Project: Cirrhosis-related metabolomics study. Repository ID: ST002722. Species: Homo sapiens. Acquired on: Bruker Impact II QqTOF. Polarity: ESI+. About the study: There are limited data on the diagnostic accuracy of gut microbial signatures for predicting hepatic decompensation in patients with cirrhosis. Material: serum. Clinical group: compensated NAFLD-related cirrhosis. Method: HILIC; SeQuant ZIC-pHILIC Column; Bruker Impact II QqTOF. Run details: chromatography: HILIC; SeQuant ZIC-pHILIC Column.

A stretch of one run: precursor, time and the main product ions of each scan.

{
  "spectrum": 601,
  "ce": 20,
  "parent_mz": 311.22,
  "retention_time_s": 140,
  "mz": [81.07, 89.06, 91.06, 101.06, 101.10, 103.08, 109.07, 115.12, 117.10, 133.09, 161.12, 292.21, 293.20, 295.22],
  "intensity": [286, 513, 272, 458, 242, 999, 210, 194, 430, 235, 219, 277, 170, 392]
}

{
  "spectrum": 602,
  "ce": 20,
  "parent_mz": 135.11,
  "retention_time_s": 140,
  "mz": [73.07],
  "intensity": [999]
}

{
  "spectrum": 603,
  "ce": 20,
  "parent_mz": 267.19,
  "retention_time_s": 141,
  "mz": [69.07, 89.06, 98.99, 101.06, 103.08, 117.10, 125.06, 133.09, 144.08, 230.15, 251.19],
  "intensity": [334, 679, 895, 719, 340, 999, 297, 487, 373, 362, 415]
}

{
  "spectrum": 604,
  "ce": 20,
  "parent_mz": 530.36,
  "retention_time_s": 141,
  "mz": [87.05, 89.06, 101.06, 101.10, 103.04, 103.08, 117.06, 131.08, 133.09, 145.13, 147.11, 159.14, 177.12, 191.13, 513.34, 515.35, 521.85, 530.36],
  "intensity": [127, 999, 93, 130, 410, 559, 500, 113, 709, 128, 288, 82, 139, 179, 163, 256, 99, 906]
}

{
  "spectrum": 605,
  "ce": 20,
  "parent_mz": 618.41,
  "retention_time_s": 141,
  "mz": [87.05, 87.08, 89.06, 101.06, 101.10, 103.04, 103.08, 117.06, 117.10, 133.09, 145.13, 147.11, 159.14, 161.09, 177.12, 191.13, 616.44, 618.42],
  "intensity": [141, 128, 931, 144, 131, 450, 484, 484, 133, 773, 153, 414, 133, 107, 272, 168, 205, 999]
}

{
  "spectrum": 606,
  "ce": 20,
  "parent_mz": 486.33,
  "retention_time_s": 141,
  "mz": [89.06, 101.06, 101.10, 103.04, 103.08, 117.06, 117.09, 131.08, 133.09, 145.13, 147.11, 177.12, 191.13, 469.31, 471.32, 472.33, 477.83, 486.34],
  "intensity": [999, 120, 121, 309, 419, 369, 77, 136, 626, 92, 300, 115, 110, 247, 370, 76, 107, 541]
}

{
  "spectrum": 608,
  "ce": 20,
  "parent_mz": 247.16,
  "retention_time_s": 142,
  "mz": [69.07, 73.07, 93.07, 95.09, 97.07, 115.08, 125.06, 143.08, 161.09, 211.14, 229.15],
  "intensity": [855, 125, 139, 102, 344, 380, 535, 999, 199, 107, 340]
}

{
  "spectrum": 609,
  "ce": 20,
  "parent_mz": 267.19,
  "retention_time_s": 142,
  "mz": [69.07, 89.06, 98.99, 101.06, 103.08, 115.08, 117.10, 125.06, 126.07, 133.09, 143.08, 144.08, 230.15, 251.19],
  "intensity": [614, 999, 695, 848, 355, 356, 723, 342, 335, 603, 563, 518, 691, 287]
}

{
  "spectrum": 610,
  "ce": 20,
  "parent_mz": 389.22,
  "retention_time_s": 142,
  "mz": [69.07, 89.06, 97.11, 103.08, 125.10, 133.09, 171.11, 187.10, 189.12, 201.12, 215.13, 229.15, 243.16, 257.18, 357.20, 370.26, 375.21, 376.27],
  "intensity": [111, 243, 88, 82, 148, 106, 145, 343, 105, 93, 97, 999, 218, 815, 192, 208, 95, 441]
}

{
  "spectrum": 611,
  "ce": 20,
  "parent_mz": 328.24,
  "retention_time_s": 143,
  "mz": [87.05, 89.06, 90.07, 101.06, 103.08, 133.09, 147.11, 177.12, 191.13, 253.17, 311.21, 312.22],
  "intensity": [57, 999, 39, 37, 175, 409, 168, 101, 79, 32, 540, 59]
}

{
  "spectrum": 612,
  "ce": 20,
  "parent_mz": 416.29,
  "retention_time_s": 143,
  "mz": [69.07, 87.05, 89.06, 103.08, 133.09, 147.11, 171.11, 177.12, 191.13, 215.13, 229.15, 257.18, 385.23, 397.29, 399.27, 400.27, 403.24, 416.29],
  "intensity": [69, 78, 999, 151, 593, 129, 119, 128, 75, 125, 155, 713, 262, 96, 764, 149, 89, 351]
}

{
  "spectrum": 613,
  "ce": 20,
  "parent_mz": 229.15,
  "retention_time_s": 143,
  "mz": [67.06, 69.07, 79.06, 81.07, 83.09, 95.09, 97.07, 97.11, 109.11, 125.06, 125.10, 136.08, 143.07, 147.12, 151.10, 175.15, 193.17, 229.15],
  "intensity": [474, 999, 186, 514, 413, 893, 342, 474, 625, 289, 217, 204, 261, 171, 261, 235, 186, 168]
}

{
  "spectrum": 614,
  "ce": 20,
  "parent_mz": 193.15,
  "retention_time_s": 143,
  "mz": [91.06, 93.07],
  "intensity": [999, 939]
}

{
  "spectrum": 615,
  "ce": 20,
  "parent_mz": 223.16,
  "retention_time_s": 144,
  "mz": [89.06, 101.06, 103.08],
  "intensity": [999, 396, 306]
}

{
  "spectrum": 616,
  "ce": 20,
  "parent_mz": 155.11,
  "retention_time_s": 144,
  "mz": [67.06, 109.11],
  "intensity": [999, 840]
}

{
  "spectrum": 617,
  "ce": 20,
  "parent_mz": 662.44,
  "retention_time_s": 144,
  "mz": [87.05, 87.08, 89.06, 101.06, 101.10, 103.04, 103.08, 117.06, 117.10, 133.09, 145.13, 147.11, 161.12, 177.12, 191.13, 205.15, 660.48, 662.44],
  "intensity": [139, 107, 759, 155, 165, 516, 525, 448, 116, 733, 113, 371, 101, 306, 270, 111, 226, 999]
}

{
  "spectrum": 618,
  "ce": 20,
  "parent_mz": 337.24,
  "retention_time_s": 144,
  "mz": [67.06, 69.07, 79.06, 81.04, 81.07, 89.06, 93.07, 95.05, 95.09, 105.08, 107.05, 109.07, 121.07, 151.12, 317.22, 319.23, 335.23, 337.24],
  "intensity": [236, 435, 322, 472, 426, 232, 375, 360, 238, 207, 310, 230, 494, 761, 391, 296, 528, 999]
}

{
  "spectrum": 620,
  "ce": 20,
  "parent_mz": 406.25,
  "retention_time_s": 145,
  "mz": [69.07, 87.05, 97.10, 115.04, 125.10, 171.11, 189.12, 201.12, 229.15, 243.17, 257.18, 258.18, 275.19, 371.21, 372.22, 389.22, 390.23],
  "intensity": [74, 33, 32, 122, 72, 136, 69, 219, 158, 90, 999, 154, 66, 202, 38, 125, 30]
}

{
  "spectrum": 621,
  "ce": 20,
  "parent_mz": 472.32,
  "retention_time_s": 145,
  "mz": [87.05, 89.06, 101.10, 103.04, 103.08, 117.06, 117.10, 131.07, 133.09, 147.11, 161.12, 177.12, 191.13, 455.29, 456.29, 457.31, 458.31, 472.32],
  "intensity": [83, 999, 93, 626, 373, 783, 88, 98, 607, 323, 75, 143, 78, 527, 82, 422, 96, 549]
}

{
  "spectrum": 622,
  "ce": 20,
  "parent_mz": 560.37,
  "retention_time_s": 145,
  "mz": [87.05, 89.06, 101.06, 103.04, 103.08, 117.06, 117.10, 133.09, 147.07, 147.11, 161.09, 177.12, 191.13, 299.27, 543.34, 545.36, 558.40, 560.37],
  "intensity": [96, 736, 92, 715, 322, 618, 98, 625, 107, 280, 87, 203, 85, 97, 183, 87, 100, 999]
}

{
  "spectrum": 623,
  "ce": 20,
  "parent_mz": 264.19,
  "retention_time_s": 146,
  "mz": [69.07, 70.08, 73.07, 79.06, 89.06, 97.07, 98.07, 98.99, 115.08, 125.06, 126.07, 143.08, 144.08, 161.09, 211.14, 229.15, 230.15, 247.16],
  "intensity": [654, 44, 113, 59, 89, 349, 36, 44, 152, 581, 62, 999, 63, 180, 49, 660, 117, 71]
}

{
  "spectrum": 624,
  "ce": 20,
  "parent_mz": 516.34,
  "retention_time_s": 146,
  "mz": [87.05, 89.06, 101.06, 103.04, 103.08, 117.06, 131.08, 133.09, 147.07, 147.11, 161.09, 177.12, 191.13, 499.32, 500.32, 501.33, 507.84, 516.35],
  "intensity": [81, 668, 122, 749, 359, 601, 73, 504, 80, 206, 99, 140, 103, 334, 129, 126, 83, 999]
}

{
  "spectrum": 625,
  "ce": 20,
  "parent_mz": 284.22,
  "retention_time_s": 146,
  "mz": [87.05, 89.06, 90.07, 101.06, 103.08, 133.09, 134.09, 147.11, 151.10, 165.12, 191.13, 209.14, 267.19, 268.19],
  "intensity": [44, 999, 53, 37, 359, 586, 40, 197, 37, 36, 87, 48, 312, 53]
}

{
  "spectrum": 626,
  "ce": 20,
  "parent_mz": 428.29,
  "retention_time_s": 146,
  "mz": [87.05, 89.06, 101.06, 101.10, 103.04, 103.08, 117.06, 131.08, 133.09, 145.13, 147.11, 177.12, 191.13, 411.27, 412.27, 413.28, 414.29, 428.29],
  "intensity": [89, 999, 72, 123, 369, 473, 676, 168, 474, 77, 235, 95, 107, 449, 108, 682, 104, 269]
}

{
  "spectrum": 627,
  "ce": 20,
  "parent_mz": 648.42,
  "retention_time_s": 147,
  "mz": [87.05, 87.08, 89.06, 101.06, 101.10, 103.04, 103.08, 117.06, 117.10, 133.09, 145.13, 147.07, 147.11, 161.12, 177.12, 191.13, 646.46, 648.43],
  "intensity": [117, 100, 792, 104, 145, 385, 425, 315, 102, 688, 92, 104, 331, 94, 173, 201, 221, 999]
}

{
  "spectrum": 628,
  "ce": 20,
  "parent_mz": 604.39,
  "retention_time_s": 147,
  "mz": [87.05, 89.06, 101.06, 101.10, 103.04, 103.08, 117.06, 117.09, 133.09, 147.07, 147.11, 161.09, 177.12, 191.13, 205.15, 587.38, 602.43, 604.40],
  "intensity": [106, 659, 88, 83, 615, 306, 377, 76, 574, 74, 284, 129, 156, 141, 80, 114, 172, 999]
}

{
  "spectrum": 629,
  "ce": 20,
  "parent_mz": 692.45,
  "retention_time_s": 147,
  "mz": [87.05, 87.08, 89.06, 101.06, 101.10, 103.04, 103.08, 117.06, 117.10, 133.09, 145.13, 147.11, 161.12, 177.12, 191.13, 205.15, 690.48, 692.45],
  "intensity": [141, 142, 999, 190, 130, 393, 465, 244, 134, 797, 120, 452, 124, 297, 235, 136, 321, 852]
}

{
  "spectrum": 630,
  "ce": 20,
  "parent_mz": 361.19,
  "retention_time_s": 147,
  "mz": [73.03, 89.06, 105.01, 120.09, 125.10, 136.08, 139.12, 149.08, 150.10, 151.10, 166.09, 168.11, 171.11, 189.12, 195.03, 229.15, 298.16, 342.23],
  "intensity": [330, 265, 349, 485, 169, 214, 184, 744, 999, 458, 169, 644, 416, 240, 319, 274, 420, 181]
}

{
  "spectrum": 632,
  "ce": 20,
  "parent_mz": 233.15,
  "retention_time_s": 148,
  "mz": [69.07, 83.05, 88.08, 101.06, 106.09, 111.05, 113.06, 129.06, 197.12, 215.13],
  "intensity": [326, 314, 179, 999, 261, 715, 208, 905, 132, 138]
}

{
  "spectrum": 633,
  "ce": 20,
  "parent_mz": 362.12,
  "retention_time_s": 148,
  "mz": [71.09, 73.03, 105.01, 120.09, 136.08, 149.08, 150.10, 151.10, 157.13, 168.11, 171.11, 189.12, 195.03, 214.06, 215.13, 229.15, 298.16, 362.12],
  "intensity": [82, 102, 81, 125, 62, 162, 400, 110, 61, 229, 78, 126, 116, 61, 65, 89, 135, 999]
}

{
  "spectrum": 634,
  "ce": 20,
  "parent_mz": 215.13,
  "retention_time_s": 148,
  "mz": [69.07, 81.07, 83.05, 95.09, 101.06, 109.11, 111.05, 129.06, 137.10],
  "intensity": [999, 631, 464, 831, 652, 416, 650, 749, 652]
}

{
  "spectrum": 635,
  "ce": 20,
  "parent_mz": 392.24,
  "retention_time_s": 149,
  "mz": [69.07, 101.03, 125.06, 125.10, 157.09, 171.11, 187.10, 201.12, 215.13, 229.15, 230.15, 243.16, 257.18, 258.18, 357.20, 375.21, 376.27, 377.27],
  "intensity": [124, 53, 63, 93, 77, 119, 320, 69, 148, 844, 127, 362, 657, 136, 225, 126, 999, 241]
}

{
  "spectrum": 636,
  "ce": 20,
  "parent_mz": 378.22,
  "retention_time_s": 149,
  "mz": [69.07, 87.05, 89.06, 115.04, 125.06, 125.10, 129.06, 133.09, 143.08, 171.11, 173.09, 201.12, 215.13, 229.15, 230.15, 343.18, 361.19, 362.23],
  "intensity": [60, 54, 67, 62, 46, 70, 54, 50, 69, 65, 248, 94, 205, 999, 122, 67, 51, 47]
}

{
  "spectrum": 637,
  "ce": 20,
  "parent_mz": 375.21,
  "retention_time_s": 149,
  "mz": [69.07, 87.05, 89.06, 93.07, 115.04, 125.10, 129.06, 133.09, 143.08, 171.11, 173.09, 201.12, 215.13, 229.15, 243.17, 247.16, 343.18, 356.25],
  "intensity": [57, 60, 105, 56, 73, 55, 52, 72, 66, 50, 172, 102, 179, 999, 65, 60, 71, 73]
}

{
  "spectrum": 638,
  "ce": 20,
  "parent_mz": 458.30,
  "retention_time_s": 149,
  "mz": [89.06, 103.04, 103.08, 117.06, 133.09, 147.11, 151.08, 171.11, 177.12, 189.12, 257.18, 425.26, 427.28, 441.28, 442.28, 443.29, 445.28, 458.30],
  "intensity": [687, 708, 295, 691, 377, 153, 108, 221, 107, 117, 999, 258, 581, 497, 131, 257, 127, 446]
}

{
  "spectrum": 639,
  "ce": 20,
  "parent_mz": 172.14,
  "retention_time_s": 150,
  "mz": [67.06, 95.09, 109.11],
  "intensity": [999, 304, 971]
}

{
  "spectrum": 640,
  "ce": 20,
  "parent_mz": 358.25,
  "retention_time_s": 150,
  "mz": [79.06, 81.07, 87.05, 89.06, 103.08, 109.07, 133.09, 147.11, 149.07, 150.10, 151.10, 168.11, 177.12, 229.15, 298.16, 339.25, 341.22, 342.23],
  "intensity": [75, 84, 88, 999, 141, 90, 493, 81, 171, 258, 85, 165, 221, 91, 83, 111, 699, 71]
}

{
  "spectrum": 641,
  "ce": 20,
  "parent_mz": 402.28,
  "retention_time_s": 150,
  "mz": [87.05, 89.06, 103.04, 103.08, 133.09, 147.11, 171.11, 177.12, 201.12, 229.15, 243.17, 257.18, 371.21, 383.27, 384.24, 385.25, 386.25, 402.28],
  "intensity": [97, 999, 76, 144, 566, 95, 138, 161, 105, 124, 89, 753, 170, 122, 182, 520, 85, 201]
}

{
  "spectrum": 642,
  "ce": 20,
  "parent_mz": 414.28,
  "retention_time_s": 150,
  "mz": [87.05, 89.06, 101.06, 103.04, 103.08, 117.06, 131.08, 133.09, 147.11, 161.09, 161.12, 177.12, 191.13, 397.25, 398.25, 399.27, 400.27, 414.28],
  "intensity": [90, 999, 85, 818, 460, 966, 122, 550, 181, 97, 91, 112, 101, 690, 177, 589, 90, 228]
}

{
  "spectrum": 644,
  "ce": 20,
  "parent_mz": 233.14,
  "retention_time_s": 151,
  "mz": [69.07, 83.05, 87.08, 88.08, 93.07, 101.06, 102.07, 106.09, 109.10, 111.05, 112.05, 113.06, 127.12, 129.06, 130.06, 147.07, 197.12, 215.13],
  "intensity": [212, 221, 68, 133, 45, 907, 55, 189, 85, 752, 42, 54, 85, 999, 72, 125, 64, 114]
}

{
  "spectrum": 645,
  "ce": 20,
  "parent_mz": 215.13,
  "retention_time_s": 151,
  "mz": [67.06, 69.07, 72.05, 83.05, 83.09, 93.07, 95.09, 101.06, 111.05, 129.06, 198.15],
  "intensity": [426, 981, 747, 503, 341, 358, 483, 936, 999, 563, 434]
}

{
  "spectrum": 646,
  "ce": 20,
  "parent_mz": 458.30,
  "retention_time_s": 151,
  "mz": [89.06, 103.04, 103.08, 117.06, 133.09, 147.11, 151.08, 169.09, 171.11, 187.10, 257.18, 425.26, 427.28, 441.28, 442.28, 443.29, 445.29, 458.30],
  "intensity": [494, 999, 236, 649, 341, 159, 114, 106, 144, 109, 903, 226, 480, 618, 147, 176, 157, 409]
}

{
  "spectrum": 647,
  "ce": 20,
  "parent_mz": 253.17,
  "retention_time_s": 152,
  "mz": [69.07, 83.05, 89.06, 101.06, 102.07, 103.08, 111.05, 112.05, 117.10, 129.06, 130.06, 216.14],
  "intensity": [373, 332, 565, 999, 342, 413, 573, 375, 305, 566, 640, 414]
}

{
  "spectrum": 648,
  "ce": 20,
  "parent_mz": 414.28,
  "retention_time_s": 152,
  "mz": [87.05, 89.06, 103.04, 103.08, 117.06, 118.06, 119.09, 133.09, 147.11, 161.09, 161.12, 175.10, 177.12, 397.25, 398.25, 399.27, 400.27, 414.28],
  "intensity": [101, 706, 999, 323, 974, 71, 81, 346, 188, 121, 79, 76, 101, 763, 146, 398, 69, 234]
}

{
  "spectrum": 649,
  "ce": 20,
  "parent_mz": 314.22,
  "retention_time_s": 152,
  "mz": [87.05, 89.06, 103.08, 131.07, 133.09, 134.09, 147.11, 177.12, 195.13, 239.16, 297.20, 298.20],
  "intensity": [72, 999, 86, 49, 569, 48, 48, 78, 75, 66, 556, 53]
}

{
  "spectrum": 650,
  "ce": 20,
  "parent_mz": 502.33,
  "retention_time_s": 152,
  "mz": [89.06, 101.06, 103.04, 103.08, 104.05, 117.06, 133.09, 147.07, 147.11, 161.09, 177.12, 191.13, 205.11, 485.30, 486.31, 487.32, 500.35, 502.33],
  "intensity": [555, 70, 999, 259, 74, 553, 363, 124, 250, 90, 110, 61, 67, 419, 112, 80, 61, 843]
}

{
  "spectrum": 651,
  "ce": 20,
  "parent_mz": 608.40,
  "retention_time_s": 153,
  "mz": [87.05, 89.06, 101.10, 103.04, 103.08, 117.06, 133.09, 134.09, 147.11, 151.08, 177.12, 191.13, 221.14, 279.24, 417.39, 591.37, 606.41, 608.39],
  "intensity": [112, 815, 71, 181, 140, 116, 848, 78, 135, 81, 260, 78, 81, 90, 71, 270, 149, 999]
}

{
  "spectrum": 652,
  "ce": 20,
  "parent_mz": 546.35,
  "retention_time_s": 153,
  "mz": [87.05, 89.06, 101.06, 103.04, 103.08, 117.06, 131.07, 133.09, 147.07, 147.11, 161.09, 177.12, 191.14, 205.11, 529.33, 530.34, 544.38, 546.36],
  "intensity": [55, 361, 53, 713, 242, 482, 48, 341, 124, 120, 80, 118, 60, 71, 233, 64, 86, 999]
}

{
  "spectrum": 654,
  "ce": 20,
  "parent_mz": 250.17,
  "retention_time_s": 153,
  "mz": [69.07, 83.05, 87.08, 89.06, 101.06, 102.07, 105.10, 111.05, 129.06, 130.06, 147.07, 197.12, 215.13, 216.14, 233.14],
  "intensity": [168, 197, 61, 58, 944, 57, 65, 550, 999, 64, 265, 48, 415, 69, 70]
}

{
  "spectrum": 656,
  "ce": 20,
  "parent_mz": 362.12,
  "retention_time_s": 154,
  "mz": [115.04, 120.09, 121.09, 136.08, 149.08, 150.10, 151.10, 166.09, 168.11, 195.03, 201.12, 214.06, 215.13, 229.15, 283.14, 298.16, 299.17, 362.12],
  "intensity": [22, 113, 25, 42, 233, 338, 127, 57, 214, 92, 44, 51, 136, 55, 20, 135, 28, 999]
}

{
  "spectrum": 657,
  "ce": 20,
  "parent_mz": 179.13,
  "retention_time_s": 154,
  "mz": [177.10],
  "intensity": [999]
}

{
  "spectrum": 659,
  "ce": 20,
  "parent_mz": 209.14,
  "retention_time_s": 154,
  "mz": [89.06, 117.10],
  "intensity": [999, 585]
}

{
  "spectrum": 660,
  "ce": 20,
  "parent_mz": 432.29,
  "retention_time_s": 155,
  "mz": [89.06, 119.09, 125.10, 133.09, 171.11, 177.12, 229.15, 230.15, 257.18, 383.21, 399.24, 400.25, 401.22, 413.28, 415.26, 416.26, 417.26, 432.29],
  "intensity": [999, 143, 111, 615, 174, 157, 875, 101, 247, 123, 477, 118, 140, 94, 738, 193, 100, 463]
}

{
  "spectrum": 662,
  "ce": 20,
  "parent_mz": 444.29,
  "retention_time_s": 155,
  "mz": [87.05, 89.06, 103.04, 103.08, 117.06, 133.09, 147.07, 147.11, 161.09, 177.12, 257.18, 411.25, 413.26, 427.26, 428.27, 429.28, 436.78, 444.29],
  "intensity": [104, 831, 999, 218, 440, 396, 92, 192, 93, 85, 355, 194, 114, 515, 236, 164, 160, 430]
}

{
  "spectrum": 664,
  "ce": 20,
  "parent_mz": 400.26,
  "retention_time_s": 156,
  "mz": [87.05, 89.06, 103.04, 103.08, 117.06, 133.09, 147.07, 147.11, 161.09, 177.12, 191.13, 205.11, 257.18, 383.24, 384.24, 385.25, 392.76, 400.26],
  "intensity": [69, 704, 999, 209, 452, 376, 98, 161, 90, 95, 76, 61, 60, 534, 229, 226, 58, 154]
}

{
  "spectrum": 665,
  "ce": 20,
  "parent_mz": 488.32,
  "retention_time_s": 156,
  "mz": [87.05, 89.06, 103.04, 103.08, 117.06, 133.09, 147.07, 147.11, 161.09, 177.12, 191.14, 471.29, 472.30, 473.30, 480.81, 481.31, 488.32],
  "intensity": [98, 884, 999, 242, 487, 516, 82, 165, 85, 128, 118, 531, 128, 90, 209, 139, 772]
}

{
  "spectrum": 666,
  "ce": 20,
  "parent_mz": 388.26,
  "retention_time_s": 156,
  "mz": [87.05, 89.06, 103.04, 103.08, 133.09, 177.12, 229.15, 257.18, 309.27, 355.27, 369.22, 369.26, 371.24, 372.24, 388.26],
  "intensity": [66, 999, 56, 47, 386, 94, 86, 165, 42, 44, 40, 59, 795, 116, 215]
}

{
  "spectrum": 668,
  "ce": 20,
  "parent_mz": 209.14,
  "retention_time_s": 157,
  "mz": [89.06, 95.05, 117.10, 133.09],
  "intensity": [999, 116, 279, 381]
}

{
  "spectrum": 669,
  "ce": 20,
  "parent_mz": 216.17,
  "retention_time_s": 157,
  "mz": [69.07, 72.05, 83.05, 83.09, 97.07, 101.06, 107.09, 111.05, 114.10, 135.08, 137.10, 143.08, 153.10, 170.16, 198.16],
  "intensity": [357, 999, 169, 162, 102, 194, 128, 217, 104, 124, 127, 142, 112, 286, 753]
}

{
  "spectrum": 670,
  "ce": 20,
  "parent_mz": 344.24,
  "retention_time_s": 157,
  "mz": [89.06, 133.09, 177.12, 325.23, 327.21, 328.21],
  "intensity": [999, 603, 139, 72, 969, 141]
}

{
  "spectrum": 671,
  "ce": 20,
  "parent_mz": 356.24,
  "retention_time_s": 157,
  "mz": [87.05, 89.06, 93.07, 103.04, 103.08, 117.06, 133.09, 147.07, 147.11, 161.09, 161.12, 177.12, 205.11, 219.13, 339.21, 340.21, 341.22, 342.23],
  "intensity": [59, 633, 61, 999, 226, 578, 278, 63, 97, 91, 61, 62, 64, 63, 437, 84, 284, 62]
}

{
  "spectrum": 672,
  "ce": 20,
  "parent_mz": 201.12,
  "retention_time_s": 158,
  "mz": [67.06, 69.07, 79.06, 81.07, 95.09, 105.07, 123.09, 141.10, 143.08, 169.09, 187.10],
  "intensity": [225, 336, 292, 418, 480, 208, 999, 221, 198, 289, 241]
}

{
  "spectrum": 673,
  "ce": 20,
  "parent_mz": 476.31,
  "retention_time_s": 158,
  "mz": [89.06, 103.04, 133.09, 169.09, 177.12, 257.18, 258.18, 425.26, 441.26, 443.27, 444.28, 457.27, 459.29, 460.29, 461.28, 474.30, 474.34, 476.31],
  "intensity": [999, 305, 849, 113, 223, 681, 110, 262, 137, 348, 124, 112, 633, 176, 195, 223, 89, 858]
}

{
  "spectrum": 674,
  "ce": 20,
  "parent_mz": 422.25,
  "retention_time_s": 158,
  "mz": [69.07, 89.06, 125.10, 131.04, 133.09, 153.10, 171.11, 189.12, 199.10, 215.13, 257.18, 258.18, 369.20, 370.20, 385.23, 387.21, 388.21, 406.26],
  "intensity": [144, 155, 195, 123, 131, 195, 346, 102, 106, 111, 999, 168, 424, 96, 185, 977, 137, 87]
}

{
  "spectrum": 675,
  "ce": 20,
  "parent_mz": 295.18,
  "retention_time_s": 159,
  "mz": [103.04, 117.06],
  "intensity": [999, 479]
}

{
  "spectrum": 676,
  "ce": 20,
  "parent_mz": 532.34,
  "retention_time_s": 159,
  "mz": [87.05, 89.06, 103.04, 103.08, 117.06, 133.09, 147.07, 147.11, 161.09, 177.12, 515.31, 524.83, 530.36, 532.34],
  "intensity": [108, 585, 915, 205, 385, 460, 120, 148, 102, 160, 222, 152, 200, 999]
}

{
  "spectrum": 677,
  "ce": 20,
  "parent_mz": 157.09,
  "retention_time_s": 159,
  "mz": [95.09, 139.08],
  "intensity": [999, 690]
}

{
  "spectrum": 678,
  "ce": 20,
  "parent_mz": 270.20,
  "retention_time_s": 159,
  "mz": [87.05, 89.06, 103.08, 117.06, 131.07, 133.09, 147.11, 151.10, 177.12, 195.13, 209.12, 235.14, 253.17],
  "intensity": [62, 999, 95, 233, 76, 279, 106, 102, 144, 76, 85, 73, 250]
}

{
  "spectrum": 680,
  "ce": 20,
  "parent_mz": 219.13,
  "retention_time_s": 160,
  "mz": [69.07, 87.05, 87.09, 95.09, 97.07, 105.10, 115.04, 115.08, 125.06, 137.10, 143.08, 201.12],
  "intensity": [671, 924, 268, 239, 337, 326, 999, 220, 522, 374, 607, 474]
}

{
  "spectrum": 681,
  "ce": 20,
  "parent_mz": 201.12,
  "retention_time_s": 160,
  "mz": [69.07, 79.06, 81.07, 95.09, 97.07, 123.09, 125.07, 141.10, 143.07, 151.08, 169.09, 187.10, 201.12],
  "intensity": [627, 283, 325, 999, 492, 886, 378, 372, 244, 229, 314, 242, 217]
}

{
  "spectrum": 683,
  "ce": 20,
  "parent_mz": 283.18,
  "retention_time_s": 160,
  "mz": [81.07, 89.06, 93.07, 95.09, 109.11, 133.09],
  "intensity": [271, 999, 280, 382, 210, 305]
}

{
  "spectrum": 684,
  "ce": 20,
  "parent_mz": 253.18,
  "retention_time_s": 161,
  "mz": [83.05, 87.05, 89.06, 101.06, 102.07, 111.05, 117.06, 130.06, 133.09, 239.16],
  "intensity": [225, 231, 999, 374, 261, 227, 310, 249, 432, 316]
}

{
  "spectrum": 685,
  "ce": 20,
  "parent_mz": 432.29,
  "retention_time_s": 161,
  "mz": [89.06, 103.04, 119.09, 133.09, 135.09, 171.11, 177.12, 229.15, 257.18, 383.22, 399.25, 400.25, 401.22, 413.25, 415.26, 416.27, 430.27, 432.29],
  "intensity": [999, 363, 245, 615, 116, 120, 140, 848, 279, 155, 411, 115, 138, 232, 665, 134, 137, 404]
}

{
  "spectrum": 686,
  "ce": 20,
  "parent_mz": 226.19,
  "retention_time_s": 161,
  "mz": [69.07, 81.07, 83.09, 89.06, 95.09, 103.08, 107.09, 133.09, 151.10, 209.15],
  "intensity": [92, 145, 99, 999, 183, 134, 76, 580, 111, 170]
}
